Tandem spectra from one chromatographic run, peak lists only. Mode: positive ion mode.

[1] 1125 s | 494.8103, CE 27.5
270.0679	999
201.0932	886
130.8399	741
110.0373	698
75.1002	735

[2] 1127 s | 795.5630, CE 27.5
654.5460	97
606.5524	51
185.0766	105
184.0730	999
95.0854	47
86.0963	42

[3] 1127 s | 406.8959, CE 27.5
396.3448	898
314.8368	753
249.1258	759
238.8500	755
180.9150	734
142.0567	785
126.0545	999
105.9015	741

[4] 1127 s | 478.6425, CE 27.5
337.2734	999
128.6841	140
120.4088	155
118.5305	145
74.2795	164
68.0495	116
64.1380	123

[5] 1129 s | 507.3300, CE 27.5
113.9672	916
100.9961	875
82.0805	828
79.9509	791
72.0106	999

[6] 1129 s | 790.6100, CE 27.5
605.5491	200
187.0808	75
186.0774	372
185.0766	404
184.0730	999
95.0853	44
86.0963	56

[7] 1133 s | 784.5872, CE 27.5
264.2679	109
184.0730	999

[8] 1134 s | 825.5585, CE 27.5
185.0764	100
184.0730	999
86.0963	43

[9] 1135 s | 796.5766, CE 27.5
184.0730	999

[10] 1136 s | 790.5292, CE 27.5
649.5145	105
605.5488	233
341.3043	41
187.0807	53
186.0774	350
185.0766	377
184.0730	999
164.0080	107
120.9659	67
97.1011	45
95.0854	52
86.0962	43
71.0855	40

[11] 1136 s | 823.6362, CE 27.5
185.0766	74
184.0730	999

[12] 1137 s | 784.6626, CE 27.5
264.2682	300
184.0731	999

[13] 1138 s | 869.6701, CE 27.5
627.5328	179
341.3044	153
102.1276	999

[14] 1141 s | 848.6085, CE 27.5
184.0729	999

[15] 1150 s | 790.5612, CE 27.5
649.5151	210
605.5488	181
341.3039	48
186.0774	150
185.0765	177
184.0729	999
164.0079	184
120.9659	115
95.0854	56

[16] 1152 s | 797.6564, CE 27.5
185.0765	58
184.0730	999

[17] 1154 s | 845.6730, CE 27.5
603.5333	315
184.0729	70
102.1275	999

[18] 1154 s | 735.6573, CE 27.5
735.6594	119
380.3151	73
185.0765	146
184.0730	999

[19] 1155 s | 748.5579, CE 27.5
607.5461	47
186.0774	84
185.0765	213
184.0730	999

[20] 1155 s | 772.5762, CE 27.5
185.0765	98
184.0730	999

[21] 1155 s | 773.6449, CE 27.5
185.0765	51
184.0729	999

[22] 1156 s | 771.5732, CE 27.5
630.5515	55
184.0729	999

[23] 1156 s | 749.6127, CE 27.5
186.0773	208
185.0765	300
184.0729	999

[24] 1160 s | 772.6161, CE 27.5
185.0766	69
184.0730	999

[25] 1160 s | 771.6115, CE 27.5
184.0730	999

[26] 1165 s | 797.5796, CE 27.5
185.0764	89
184.0730	999

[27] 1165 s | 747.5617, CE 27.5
185.0764	122
184.0730	999

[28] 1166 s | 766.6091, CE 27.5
625.5146	113
603.5328	75
184.0730	999
164.0080	195
120.9659	127

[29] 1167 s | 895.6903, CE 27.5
653.5490	290
184.0731	79
102.1276	999
81.0698	43

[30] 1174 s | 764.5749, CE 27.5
184.0729	101
102.1275	999

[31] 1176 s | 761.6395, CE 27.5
185.0765	88
184.0730	999

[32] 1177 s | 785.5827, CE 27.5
184.0730	999

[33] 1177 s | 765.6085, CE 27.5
186.0773	45
185.0765	64
184.0730	194
103.1308	144
102.1275	999

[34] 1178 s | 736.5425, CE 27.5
185.0766	70
184.0730	341
74.0964	999

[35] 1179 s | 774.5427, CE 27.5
185.0764	89
184.0729	999
164.0079	43

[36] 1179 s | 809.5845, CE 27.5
668.5670	45
184.0730	999
146.9815	83
86.0963	62

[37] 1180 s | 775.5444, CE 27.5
385.2726	57
185.0764	149
184.0729	999
164.0079	61
120.9659	55

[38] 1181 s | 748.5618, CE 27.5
607.5434	43
186.0776	41
185.0765	139
184.0729	999
97.1010	46
86.0963	43
83.0854	41
81.0697	46
69.0699	46

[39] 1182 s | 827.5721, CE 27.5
185.0766	87
184.0730	999

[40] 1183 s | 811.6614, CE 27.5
628.5341	40
184.0730	999
146.9814	121
86.0963	67

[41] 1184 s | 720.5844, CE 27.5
184.0730	999

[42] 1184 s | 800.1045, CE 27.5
184.0730	999
146.9814	45
86.0963	57

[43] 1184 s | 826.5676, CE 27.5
184.0729	999
86.0963	44

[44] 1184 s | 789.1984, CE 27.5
185.0764	46
184.0729	999
86.0963	40

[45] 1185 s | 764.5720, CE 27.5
186.0773	88
185.0765	223
184.0730	999
102.1276	106

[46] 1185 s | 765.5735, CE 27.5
186.0773	212
185.0765	320
184.0729	999
102.1275	278
86.0963	41

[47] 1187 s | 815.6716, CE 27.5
185.0765	133
184.0730	999

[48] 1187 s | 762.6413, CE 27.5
184.0729	999

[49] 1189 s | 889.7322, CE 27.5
184.0730	999

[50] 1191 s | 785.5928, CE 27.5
184.0730	999

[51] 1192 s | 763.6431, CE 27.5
185.0765	150
184.0730	999

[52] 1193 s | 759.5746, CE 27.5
184.0730	999

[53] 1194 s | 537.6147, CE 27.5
537.6144	222
299.3049	309
282.2782	999
281.2944	280

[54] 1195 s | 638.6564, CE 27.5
102.1276	999

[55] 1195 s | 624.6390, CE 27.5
88.1120	999

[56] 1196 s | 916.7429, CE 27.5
309.2781	999
184.0731	106

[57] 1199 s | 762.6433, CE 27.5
184.0730	999

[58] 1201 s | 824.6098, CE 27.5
184.0730	999
86.0963	41

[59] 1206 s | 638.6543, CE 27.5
102.1276	999

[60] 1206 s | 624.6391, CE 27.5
88.1120	999

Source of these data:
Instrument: Thermo Q Exactive Orbitrap
Method: positive mode
Run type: pooled QC
Run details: material: Heart; sample source: Heart; treatment: Control Diet
Data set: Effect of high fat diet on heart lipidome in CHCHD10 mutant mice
